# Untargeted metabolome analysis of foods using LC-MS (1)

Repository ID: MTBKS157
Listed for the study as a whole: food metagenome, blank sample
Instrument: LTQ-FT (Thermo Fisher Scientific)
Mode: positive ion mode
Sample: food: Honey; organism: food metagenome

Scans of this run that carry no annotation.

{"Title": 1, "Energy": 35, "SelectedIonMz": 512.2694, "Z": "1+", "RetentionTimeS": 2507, "peaks": [[153.0734, 2656], [170.2044, 1036], [275.2537, 1038], [296.1112, 1589], [325.0588, 1610], [332.8938, 3733], [342.2957, 1759], [344.1979, 1484], [364.9329, 2264], [375.1481, 2031], [411.9954, 2484], [451.8947, 3386], [453.2026, 3215], [456.2713, 1716], [458.9738, 7373], [464.2729, 988], [465.3806, 2037], [468.3957, 2883], [476.2398, 10000], [484.1563, 1425], [495.3831, 3684], [502.7377, 1553]]}

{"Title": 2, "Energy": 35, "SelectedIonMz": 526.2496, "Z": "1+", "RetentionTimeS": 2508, "peaks": [[153.1093, 2036], [259.1157, 754], [297.0760, 1220], [311.1248, 1295], [329.1947, 1440], [349.2737, 970], [392.3085, 790], [408.3903, 1257], [411.0129, 1348], [437.0946, 1940], [446.9047, 1015], [448.2519, 755], [453.7281, 862], [455.1654, 6499], [466.8759, 2551], [471.3325, 837], [473.0529, 3838], [491.1773, 8047], [496.5034, 764], [507.2724, 681], [508.3895, 10000], [509.2142, 2649]]}

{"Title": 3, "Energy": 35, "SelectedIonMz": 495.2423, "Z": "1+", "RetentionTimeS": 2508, "peaks": [[152.9328, 1014], [248.3099, 1820], [249.9635, 435], [315.2659, 1790], [318.2324, 583], [324.9390, 1918], [332.2990, 4297], [333.1342, 2351], [349.3254, 461], [375.1117, 1116], [389.2858, 793], [393.1944, 450], [405.2907, 1643], [422.3285, 1324], [441.1916, 743], [459.3306, 3777], [471.8276, 444], [473.5110, 616], [476.4933, 1378], [477.3894, 10000], [485.8963, 1729], [486.9050, 508]]}

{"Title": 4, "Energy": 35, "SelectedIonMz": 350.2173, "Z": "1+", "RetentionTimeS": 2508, "peaks": [[152.8122, 1320], [166.0862, 2915], [169.8420, 464], [186.8553, 2251], [191.1497, 1296], [198.1137, 2881], [215.0826, 2988], [219.2167, 4844], [232.7917, 10000], [260.0952, 5137], [288.3132, 1886], [296.9748, 4109], [304.1783, 4358], [305.9475, 620], [315.0340, 2598], [319.9452, 620], [332.2661, 5576], [332.9518, 2668], [341.0902, 3799]]}

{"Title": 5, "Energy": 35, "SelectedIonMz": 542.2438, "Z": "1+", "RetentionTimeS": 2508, "peaks": [[255.9630, 2427], [354.2509, 8608], [409.1184, 2173], [452.3362, 7725], [457.4426, 2051], [471.3240, 3855], [474.5623, 3721], [480.4227, 1788], [495.9931, 1913], [497.4011, 8745], [507.2338, 5381], [513.2387, 1395], [514.7954, 4109], [524.4001, 10000], [530.3090, 2598]]}

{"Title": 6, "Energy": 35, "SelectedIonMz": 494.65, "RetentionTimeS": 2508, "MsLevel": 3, "peaks": [[342.0717, 3904], [392.2244, 6445], [412.1916, 2158], [432.5899, 3872], [436.1610, 10000], [450.3838, 5737], [476.4967, 7656]]}

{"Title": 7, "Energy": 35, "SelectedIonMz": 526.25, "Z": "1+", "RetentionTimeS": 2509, "peaks": [[267.2889, 1736], [329.0958, 1138], [362.3136, 746], [364.1865, 3567], [385.4708, 772], [391.1934, 679], [395.0480, 1329], [403.2966, 708], [411.1963, 1610], [436.4680, 959], [448.4514, 1146], [454.7114, 2773], [459.0264, 803], [472.9631, 6768], [473.5641, 3083], [479.5840, 689], [480.7742, 1797], [482.3139, 1096], [489.9761, 1366], [491.0414, 4934], [508.2355, 10000], [509.1337, 2952]]}

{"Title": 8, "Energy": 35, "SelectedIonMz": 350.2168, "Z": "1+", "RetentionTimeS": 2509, "peaks": [[135.0501, 1259], [153.0079, 1876], [161.9980, 836], [165.0580, 1143], [184.9890, 3516], [198.1849, 2072], [218.9839, 1600], [232.1208, 3511], [232.8534, 10000], [237.9180, 1263], [250.8991, 2184], [269.1538, 790], [279.1206, 2163], [288.1498, 2671], [297.0529, 3469], [304.7224, 2578], [314.1255, 3738], [314.8824, 1952], [327.3055, 906], [331.7347, 2450], [332.3546, 8779], [333.0576, 773]]}

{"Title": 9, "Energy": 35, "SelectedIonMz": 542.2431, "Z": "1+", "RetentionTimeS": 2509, "peaks": [[235.7375, 971], [309.1763, 632], [380.3425, 826], [381.2130, 498], [383.1411, 973], [390.0147, 549], [427.5129, 565], [430.0229, 748], [434.3475, 1030], [439.2351, 958], [458.4884, 1300], [464.5488, 804], [478.4216, 917], [481.2243, 991], [498.2250, 526], [504.6070, 2208], [506.7889, 4697], [507.4314, 1548], [524.2850, 10000], [525.3033, 1055], [528.1937, 1312], [532.8015, 663]]}

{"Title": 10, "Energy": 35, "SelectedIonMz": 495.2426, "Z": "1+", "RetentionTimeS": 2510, "peaks": [[153.0518, 4707], [170.2066, 952], [170.8607, 1647], [249.1238, 891], [271.9360, 1006], [274.0517, 670], [288.2134, 1515], [297.0532, 1230], [314.3434, 2419], [315.1676, 1699], [325.1720, 1462], [332.2356, 3638], [333.1765, 8623], [376.2273, 846], [396.9558, 1340], [405.4599, 2429], [434.3769, 600], [449.0492, 589], [473.1388, 1542], [477.0192, 10000], [477.9232, 1633], [486.8858, 620]]}

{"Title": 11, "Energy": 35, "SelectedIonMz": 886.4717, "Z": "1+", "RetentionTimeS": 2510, "peaks": [[413.8185, 388], [595.7094, 835], [717.4762, 582], [724.7479, 1011], [735.3514, 1466], [753.3238, 4373], [771.4649, 1951], [802.5226, 912], [831.8207, 425], [832.5030, 704], [850.4415, 7871], [868.4091, 10000], [876.8130, 333]]}

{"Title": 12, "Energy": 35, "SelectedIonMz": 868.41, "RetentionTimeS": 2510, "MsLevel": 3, "peaks": [[383.7944, 1096], [456.3932, 553], [604.9474, 1865], [642.2446, 2566], [717.5065, 1143], [735.3959, 10000], [753.3021, 9189], [812.4600, 1499], [832.4608, 3040], [834.7831, 1792], [840.5270, 1730], [850.0942, 4224], [850.7081, 5557]]}

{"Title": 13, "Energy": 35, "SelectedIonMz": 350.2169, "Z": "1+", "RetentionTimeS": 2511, "peaks": [[135.0473, 4021], [145.0437, 1797], [153.1393, 5806], [166.2040, 1362], [167.0727, 848], [179.9718, 787], [181.1292, 887], [184.9328, 10000], [195.1483, 789], [201.1317, 709], [246.2150, 1213], [249.9949, 1577], [263.1178, 849], [288.2038, 1936], [290.0353, 1825], [314.2755, 2180], [320.1711, 771], [321.2503, 1428], [322.2483, 1559], [332.2039, 7476], [333.0220, 750], [340.7798, 1199]]}

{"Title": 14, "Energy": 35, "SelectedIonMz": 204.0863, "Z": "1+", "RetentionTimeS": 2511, "peaks": [[95.9732, 1079], [97.0303, 339], [109.9917, 271], [113.8883, 7065], [125.9919, 2366], [126.9370, 515], [138.0027, 2749], [144.0447, 1098], [145.0843, 279], [150.0213, 825], [155.9704, 1913], [162.0234, 226], [168.0016, 10000], [186.0917, 3850], [186.8954, 232]]}

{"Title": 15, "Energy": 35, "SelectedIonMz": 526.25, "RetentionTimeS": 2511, "peaks": [[290.1083, 1070], [311.1670, 2166], [329.0410, 3120], [342.0499, 1792], [364.0565, 2837], [367.3506, 1104], [380.3922, 1321], [381.2217, 2966], [384.0638, 1765], [393.1412, 1383], [436.7072, 1188], [438.3771, 1996], [452.4813, 1482], [466.2303, 1689], [468.5192, 3833], [472.4280, 7417], [482.4183, 1992], [490.8958, 10000], [496.3962, 1309], [508.1489, 7217], [509.4336, 2021], [517.0292, 4155]]}

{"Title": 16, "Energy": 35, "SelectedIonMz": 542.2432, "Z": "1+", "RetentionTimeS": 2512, "peaks": [[198.0752, 640], [243.9104, 448], [249.1643, 1976], [306.2745, 581], [313.2909, 2830], [357.2380, 941], [377.3566, 559], [390.4251, 583], [398.2404, 536], [410.2366, 401], [426.2767, 426], [434.3555, 529], [437.4761, 999], [458.3809, 1859], [476.2291, 592], [481.0742, 861], [483.2242, 431], [499.4709, 2355], [507.3223, 936], [514.2523, 2185], [524.3976, 10000], [525.4605, 956]]}

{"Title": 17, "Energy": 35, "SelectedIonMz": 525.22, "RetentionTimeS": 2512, "peaks": [[209.9180, 881], [234.9161, 905], [317.3472, 1636], [345.1018, 5186], [373.0703, 4573], [393.2270, 1290], [453.0286, 1506], [479.7619, 2324], [488.7921, 4639], [494.2300, 819], [495.4569, 7910], [497.3167, 1461], [507.1073, 10000], [508.4598, 2520], [515.7698, 4998]]}

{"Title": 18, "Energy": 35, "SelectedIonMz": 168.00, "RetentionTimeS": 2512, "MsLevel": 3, "peaks": [[68.8971, 367], [98.0286, 537], [107.9392, 789], [109.9726, 10000], [122.0712, 1064], [124.0124, 297], [126.0505, 7598], [126.9570, 1566], [138.0300, 2196], [150.0056, 7549]]}

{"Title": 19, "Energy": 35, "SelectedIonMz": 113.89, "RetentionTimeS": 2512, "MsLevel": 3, "peaks": [[95.9011, 10000]]}

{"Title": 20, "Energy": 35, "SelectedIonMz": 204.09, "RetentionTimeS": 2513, "peaks": [[96.0129, 1229], [113.9332, 4634], [126.0027, 1782], [126.9765, 378], [137.9719, 2732], [144.0784, 938], [150.0140, 602], [156.0200, 1866], [162.1392, 259], [167.9551, 10000], [186.0641, 2986]]}

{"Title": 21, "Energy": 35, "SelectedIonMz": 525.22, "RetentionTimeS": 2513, "peaks": [[227.0293, 2800], [300.7455, 3005], [304.0052, 2047], [315.9976, 2698], [345.3505, 8008], [390.6562, 6089], [434.7578, 1151], [453.9204, 1442], [459.3456, 2123], [489.3634, 8418], [494.3003, 1533], [495.2755, 4651], [507.4875, 10000], [508.5391, 3955]]}

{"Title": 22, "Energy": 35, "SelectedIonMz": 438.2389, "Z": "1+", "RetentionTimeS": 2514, "peaks": [[146.9104, 1263], [172.1202, 387], [204.1513, 10000], [205.0518, 232], [218.0487, 732], [221.2131, 511], [240.9236, 200], [274.2896, 275], [275.3437, 758], [292.2544, 6953], [318.2628, 798], [367.3721, 672], [392.1419, 226], [420.1983, 1774], [421.3383, 4109], [422.1259, 229], [426.7779, 306]]}

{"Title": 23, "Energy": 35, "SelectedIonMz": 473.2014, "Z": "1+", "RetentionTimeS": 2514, "peaks": [[171.0905, 392], [250.7240, 728], [271.3104, 293], [293.1084, 1033], [307.2638, 377], [311.1444, 1682], [329.2776, 631], [347.2116, 265], [358.1228, 288], [375.2841, 695], [381.2070, 325], [383.1096, 478], [391.2583, 411], [394.8833, 355], [400.4415, 603], [414.0830, 339], [419.0747, 1191], [427.3074, 278], [429.4278, 363], [437.1251, 5117], [455.2107, 10000], [456.8492, 700]]}

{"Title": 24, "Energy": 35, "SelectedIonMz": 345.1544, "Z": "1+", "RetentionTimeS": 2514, "peaks": [[126.9736, 1775], [136.8899, 751], [165.0637, 1514], [182.9274, 6494], [200.9971, 3650], [209.0432, 206], [213.2134, 215], [257.1939, 306], [263.9278, 373], [269.9773, 349], [277.3430, 228], [277.9587, 235], [278.7156, 733], [282.8117, 261], [285.3042, 350], [291.1604, 3350], [299.0201, 333], [305.1273, 316], [309.0908, 4539], [315.0391, 278], [327.1665, 10000], [328.1458, 302]]}

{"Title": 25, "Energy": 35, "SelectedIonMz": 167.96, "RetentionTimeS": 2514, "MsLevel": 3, "peaks": [[94.1305, 288], [98.0273, 258], [109.9842, 10000], [111.7173, 268], [121.9335, 834], [125.9594, 9648], [126.9857, 1116], [137.8659, 2637], [139.9809, 333], [150.0499, 6299]]}

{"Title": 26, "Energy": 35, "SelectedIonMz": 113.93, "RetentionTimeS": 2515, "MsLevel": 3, "peaks": [[95.8860, 10000]]}

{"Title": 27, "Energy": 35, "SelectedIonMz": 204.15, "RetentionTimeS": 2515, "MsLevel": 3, "peaks": [[146.9536, 10000], [167.0359, 367]]}

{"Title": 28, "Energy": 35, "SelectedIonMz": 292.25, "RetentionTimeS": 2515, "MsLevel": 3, "peaks": [[155.1619, 648], [204.1150, 1617], [218.0771, 1694], [221.0592, 2473], [235.2157, 1219], [275.2222, 10000]]}

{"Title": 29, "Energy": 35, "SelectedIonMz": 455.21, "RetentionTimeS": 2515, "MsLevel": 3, "peaks": [[174.2161, 4409], [189.1985, 1735], [247.1020, 4023], [271.2791, 2734], [281.2368, 2485], [293.3675, 4475], [295.5253, 1736], [310.1828, 1987], [311.3766, 10000], [335.2978, 3728], [339.2557, 8564], [376.1130, 2610], [395.3958, 4741], [409.2167, 7349], [418.7741, 1364], [427.2226, 3643], [437.2847, 5684]]}

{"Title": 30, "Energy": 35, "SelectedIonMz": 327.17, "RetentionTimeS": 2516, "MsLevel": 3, "peaks": [[155.0472, 1846], [164.5748, 7866], [183.0338, 4492], [225.0214, 3806], [291.2086, 1750], [308.7216, 10000], [309.5327, 2430]]}

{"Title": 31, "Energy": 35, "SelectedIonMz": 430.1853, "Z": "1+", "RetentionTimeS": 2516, "peaks": [[326.1666, 10000], [356.3185, 234], [412.2830, 511]]}

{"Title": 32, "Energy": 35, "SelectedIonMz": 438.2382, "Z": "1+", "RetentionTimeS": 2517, "peaks": [[146.9124, 1360], [172.1253, 226], [203.0308, 251], [204.0940, 10000], [218.1608, 884], [221.1733, 382], [274.2184, 1272], [275.2768, 1132], [292.2178, 6616], [293.3491, 207], [318.3040, 568], [420.3139, 1433], [421.2873, 3748]]}

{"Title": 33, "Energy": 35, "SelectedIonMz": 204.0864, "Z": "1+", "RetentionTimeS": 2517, "peaks": [[95.8829, 1913], [96.8700, 362], [110.0779, 237], [113.8778, 5288], [125.9093, 2551], [126.9355, 409], [137.9604, 3042], [143.9524, 1119], [145.0651, 381], [150.0754, 669], [156.0273, 2480], [162.1840, 453], [167.9848, 10000], [186.0930, 3953]]}

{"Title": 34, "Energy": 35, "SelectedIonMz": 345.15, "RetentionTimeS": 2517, "peaks": [[127.0024, 810], [136.8918, 816], [155.1834, 367], [165.0299, 318], [183.1635, 2224], [201.1035, 1277], [208.2185, 254], [222.1327, 562], [286.1041, 318], [291.0660, 2177], [309.1105, 3132], [317.3019, 349], [327.1334, 10000], [336.3410, 510]]}

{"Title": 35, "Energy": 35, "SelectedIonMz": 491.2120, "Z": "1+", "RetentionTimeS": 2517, "peaks": [[184.9968, 546], [262.9484, 235], [270.7474, 341], [298.0281, 546], [311.2860, 1812], [329.2693, 854], [340.3363, 804], [343.2634, 297], [344.3619, 991], [360.2992, 323], [371.3382, 428], [410.7505, 532], [437.2206, 2532], [439.3354, 457], [444.4071, 339], [445.4838, 235], [455.1330, 1274], [463.0799, 531], [472.4843, 1858], [473.2535, 10000], [473.9550, 278], [482.4339, 1493]]}

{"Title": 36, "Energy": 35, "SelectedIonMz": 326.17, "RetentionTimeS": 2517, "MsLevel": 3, "peaks": [[280.2097, 3843], [282.1980, 5483], [298.2976, 226], [308.1133, 10000]]}

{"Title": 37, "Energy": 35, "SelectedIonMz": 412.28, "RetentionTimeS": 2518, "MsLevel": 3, "peaks": [[230.1827, 439], [275.0880, 914], [286.1952, 3733], [294.2110, 1539], [295.9998, 376], [308.3580, 1660], [310.2851, 723], [320.2941, 1132], [326.2864, 944], [332.4426, 1420], [338.2718, 6689], [350.0792, 4297], [352.1661, 10000], [364.3728, 722], [368.3100, 542], [370.4478, 2045], [376.4816, 2266], [384.5975, 2375], [394.2621, 9385], [407.2115, 1479]]}

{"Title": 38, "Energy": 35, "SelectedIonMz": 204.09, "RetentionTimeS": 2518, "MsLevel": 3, "peaks": [[147.0209, 10000], [186.5024, 201]]}

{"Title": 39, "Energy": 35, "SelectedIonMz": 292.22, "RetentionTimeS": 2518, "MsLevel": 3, "peaks": [[129.0116, 323], [146.1285, 237], [155.0857, 366], [172.1211, 456], [204.1575, 3157], [218.0451, 3438], [221.0406, 1860], [235.2147, 727], [275.1847, 10000]]}

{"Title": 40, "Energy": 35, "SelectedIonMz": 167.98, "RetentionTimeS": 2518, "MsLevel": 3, "peaks": [[80.0965, 271], [93.9534, 208], [96.0685, 607], [98.8107, 887], [107.8933, 271], [109.9159, 9863], [121.9202, 465], [124.0082, 787], [125.1736, 313], [125.9937, 6802], [126.9969, 1976], [138.0214, 793], [140.1178, 879], [149.9849, 10000]]}

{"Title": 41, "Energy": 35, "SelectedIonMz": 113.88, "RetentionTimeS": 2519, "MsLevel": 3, "peaks": [[95.9380, 10000]]}

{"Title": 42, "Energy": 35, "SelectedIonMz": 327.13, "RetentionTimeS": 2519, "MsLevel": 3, "peaks": [[126.9456, 2727], [136.8317, 1176], [151.2845, 2876], [154.9162, 761], [165.2599, 581], [182.8688, 10000], [202.3573, 851], [244.9554, 1936], [249.0126, 2028], [254.0395, 1888], [265.7168, 2156], [267.3150, 671], [278.5730, 1924], [281.2499, 985], [283.1575, 3848], [290.8186, 1693], [299.3903, 962], [309.2340, 6870]]}

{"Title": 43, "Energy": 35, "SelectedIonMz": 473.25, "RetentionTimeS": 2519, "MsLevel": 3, "peaks": [[144.8670, 1984], [167.1074, 1365], [252.9900, 3113], [269.2672, 1517], [293.0869, 4329], [311.1996, 10000], [329.1548, 3030], [413.2591, 981], [429.3124, 2429], [443.4211, 3101], [455.0185, 9214]]}

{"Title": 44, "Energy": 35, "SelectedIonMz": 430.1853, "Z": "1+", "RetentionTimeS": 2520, "peaks": [[326.2047, 10000], [356.2746, 234], [412.1647, 401]]}

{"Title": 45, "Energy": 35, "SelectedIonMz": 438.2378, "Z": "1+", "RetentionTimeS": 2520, "peaks": [[147.0631, 1665], [204.1385, 10000], [218.1666, 875], [221.2090, 347], [274.3421, 1031], [275.2391, 1738], [292.2714, 9492], [293.2070, 302], [317.1403, 209], [318.3867, 812], [420.3286, 1423], [421.3668, 4170]]}

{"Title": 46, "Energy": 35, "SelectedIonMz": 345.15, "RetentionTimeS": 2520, "peaks": [[127.0309, 621], [136.8889, 259], [165.1505, 1018], [182.9245, 5479], [191.1866, 362], [193.1490, 201], [200.9965, 3208], [207.9158, 223], [209.0688, 292], [226.8235, 216], [256.1301, 277], [262.8952, 249], [267.1086, 363], [278.7692, 1208], [291.1767, 3235], [299.2928, 604], [309.1192, 3843], [315.3564, 434], [316.8760, 276], [327.0552, 10000], [328.0008, 634], [335.8618, 381]]}

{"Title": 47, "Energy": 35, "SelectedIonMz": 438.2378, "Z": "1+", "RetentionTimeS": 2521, "peaks": [[147.0328, 1937], [148.0921, 506], [204.0591, 10000], [205.1052, 4802], [221.0202, 308], [237.0043, 352], [274.2964, 1930], [275.3462, 2651], [292.2665, 4919], [313.3279, 274], [318.1934, 764], [367.1188, 259], [385.3347, 228], [393.2283, 1139], [420.6778, 2499], [421.4083, 3921], [422.2593, 1892], [430.8225, 381]]}

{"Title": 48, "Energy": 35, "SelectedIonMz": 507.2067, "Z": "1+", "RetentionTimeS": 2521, "peaks": [[201.0441, 345], [236.2763, 436], [266.8120, 578], [276.9371, 420], [310.2450, 1963], [327.1954, 485], [328.2586, 817], [338.3527, 484], [346.3055, 4575], [362.3571, 391], [378.0864, 349], [414.1888, 377], [451.8497, 466], [454.4177, 555], [455.4292, 383], [464.4486, 627], [472.3645, 1334], [473.1358, 863], [489.2740, 1025], [490.2898, 10000], [491.3459, 1162], [499.5391, 683]]}

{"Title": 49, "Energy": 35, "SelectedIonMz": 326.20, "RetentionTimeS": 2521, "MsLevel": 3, "peaks": [[280.1891, 3623], [282.1766, 5249], [298.2018, 240], [308.1255, 10000]]}

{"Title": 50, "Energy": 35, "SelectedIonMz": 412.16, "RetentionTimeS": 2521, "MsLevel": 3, "peaks": [[184.1987, 2091], [217.8144, 833], [233.0487, 970], [252.3684, 2177], [253.3432, 790], [270.3073, 2192], [275.0588, 1251], [286.0191, 5464], [308.0449, 4592], [324.2130, 3386], [325.0872, 983], [326.3412, 930], [338.1253, 9482], [350.3075, 4443], [352.1245, 9692], [354.4858, 1531], [366.1805, 2683], [368.3242, 4631], [370.5630, 694], [376.2974, 925], [384.4048, 4417], [394.3884, 10000]]}

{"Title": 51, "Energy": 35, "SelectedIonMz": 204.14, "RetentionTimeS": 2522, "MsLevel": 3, "peaks": [[146.9308, 10000]]}

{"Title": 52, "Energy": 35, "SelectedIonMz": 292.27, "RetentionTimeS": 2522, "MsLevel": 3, "peaks": [[145.9557, 317], [147.1529, 229], [154.9561, 215], [204.2173, 1589], [218.0715, 1321], [221.0171, 2183], [235.2398, 688], [275.1646, 10000]]}

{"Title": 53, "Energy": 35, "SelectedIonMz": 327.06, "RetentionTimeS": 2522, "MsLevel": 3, "peaks": [[150.9485, 1351], [165.0495, 7974], [181.8905, 1475], [183.0928, 4424], [200.7805, 2588], [203.3019, 2715], [243.1192, 857], [245.3451, 2128], [266.9939, 1600], [277.1317, 10000], [291.0783, 2959], [299.0826, 2094], [309.1949, 8833]]}

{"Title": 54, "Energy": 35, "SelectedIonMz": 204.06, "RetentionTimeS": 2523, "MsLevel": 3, "peaks": [[146.9749, 10000]]}

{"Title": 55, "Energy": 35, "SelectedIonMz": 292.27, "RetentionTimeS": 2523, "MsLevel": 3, "peaks": [[145.9276, 488], [155.1210, 353], [204.1166, 2751], [218.1564, 2876], [221.2128, 1627], [235.1461, 327], [274.2627, 357], [275.2339, 10000], [276.2628, 870]]}

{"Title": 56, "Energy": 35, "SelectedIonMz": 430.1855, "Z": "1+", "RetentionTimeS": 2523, "peaks": [[326.1585, 10000], [368.0582, 268], [412.1959, 339]]}

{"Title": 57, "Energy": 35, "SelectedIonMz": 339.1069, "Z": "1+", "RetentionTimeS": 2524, "peaks": [[146.9722, 10000], [195.1710, 466], [219.1018, 229], [234.0823, 306], [237.0307, 263], [248.2603, 216], [250.9501, 223], [268.2236, 363], [269.0160, 519], [275.3078, 516], [295.2026, 474], [303.2690, 879], [309.8214, 682], [321.3214, 3252]]}

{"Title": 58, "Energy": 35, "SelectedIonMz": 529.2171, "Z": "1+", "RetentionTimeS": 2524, "peaks": [[228.9762, 229], [304.1754, 212], [320.2944, 202], [350.3014, 421], [362.2391, 645], [366.7692, 826], [367.3785, 448], [379.2786, 252], [409.4765, 550], [485.4085, 2107], [494.3221, 287], [511.1697, 2480], [512.2639, 10000], [519.6533, 357]]}

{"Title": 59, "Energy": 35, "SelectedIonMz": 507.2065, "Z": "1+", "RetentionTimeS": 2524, "peaks": [[182.9587, 498], [201.0358, 663], [201.9954, 634], [265.2427, 638], [309.0533, 1686], [310.0991, 1962], [312.2888, 464], [345.3252, 1832], [346.2090, 5039], [356.4423, 743], [391.3832, 456], [403.3711, 661], [462.3394, 657], [470.2210, 793], [471.9983, 3389], [472.8360, 642], [476.4541, 587], [477.4100, 663], [479.4413, 985], [489.3585, 3457], [490.2776, 10000], [491.4045, 998]]}

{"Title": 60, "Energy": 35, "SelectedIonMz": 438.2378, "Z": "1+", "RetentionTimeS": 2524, "peaks": [[146.9846, 1477], [148.0326, 354], [172.2050, 299], [204.0227, 10000], [205.1056, 1858], [218.1965, 1203], [274.1806, 771], [275.2493, 1584], [276.2059, 276], [292.2382, 8149], [293.2148, 1888], [318.2395, 751], [349.1673, 210], [420.4001, 1887], [421.2538, 3386], [422.3231, 1309]]}

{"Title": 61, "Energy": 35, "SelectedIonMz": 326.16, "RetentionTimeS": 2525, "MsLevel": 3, "peaks": [[280.1992, 3123], [282.1925, 5190], [298.1570, 348], [308.1655, 10000]]}

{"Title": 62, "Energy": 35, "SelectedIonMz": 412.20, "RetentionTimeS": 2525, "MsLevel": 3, "peaks": [[215.9184, 2502], [230.0291, 585], [250.4760, 1788], [255.2710, 586], [286.1964, 2959], [291.5723, 658], [308.2662, 9248], [326.0699, 1282], [330.2116, 1788], [332.3110, 2046], [336.2976, 728], [338.0203, 2869], [350.1299, 2200], [352.2467, 3071], [364.8048, 2130], [366.0109, 5483], [368.4878, 3987], [376.1259, 1172], [384.2650, 657], [394.2949, 10000]]}

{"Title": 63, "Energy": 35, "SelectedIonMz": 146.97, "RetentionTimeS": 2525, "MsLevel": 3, "peaks": [[119.1109, 10000]]}
